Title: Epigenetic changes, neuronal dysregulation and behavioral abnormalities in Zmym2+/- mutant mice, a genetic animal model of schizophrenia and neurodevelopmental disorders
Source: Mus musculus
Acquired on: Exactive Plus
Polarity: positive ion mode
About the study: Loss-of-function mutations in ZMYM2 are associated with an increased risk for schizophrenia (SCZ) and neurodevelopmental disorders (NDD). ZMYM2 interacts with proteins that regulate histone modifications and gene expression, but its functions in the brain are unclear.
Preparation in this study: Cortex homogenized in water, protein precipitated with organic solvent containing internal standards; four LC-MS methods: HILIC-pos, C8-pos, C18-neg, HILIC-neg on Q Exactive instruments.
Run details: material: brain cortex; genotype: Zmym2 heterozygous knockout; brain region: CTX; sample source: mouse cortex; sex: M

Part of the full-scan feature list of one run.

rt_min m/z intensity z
4.63 392.784 1.3e5 -
4.63 293.209 8.2e4 -
4.63 271.154 3.6e5 1
4.63 352.282 2.3e5 1
4.63 313.238 1.4e5 -
4.63 529.373 1.2e5 1
4.63 315.180 7.8e4 -
4.64 485.347 3.5e5 1
4.64 269.138 2.8e5 -
4.64 374.254 2.5e5 -
4.64 516.390 1.6e5 1
4.64 578.277 9.1e4 -
4.64 365.194 7.4e5 1
4.64 518.336 1.0e5 -
4.65 377.236 3.9e5 1
4.65 520.341 2.2e5 -
4.65 524.552 1.1e5 -
4.65 399.218 1.3e5 -
4.65 512.395 9.5e4 -
4.65 301.330 1.7e5 -
4.66 405.264 1.6e5 1
4.67 590.323 2.3e5 1
4.67 398.363 2.2e5 1
4.67 482.325 7.6e4 -
4.68 410.258 2.3e5 1
4.68 421.225 1.1e5 -
4.68 343.285 1.0e5 -
4.68 507.272 8.1e4 -
4.69 566.322 3.5e5 1
4.69 415.213 2.3e5 -
4.69 570.257 2.2e5 -
4.69 394.215 2.1e5 1
4.69 385.154 2.0e5 1
4.69 337.235 1.3e5 -
4.69 363.172 1.3e5 -
4.69 422.290 1.1e5 -
4.69 399.272 1.1e5 -
4.69 394.317 8.2e4 -
4.69 548.276 4.3e5 1
4.69 655.235 9.4e4 -
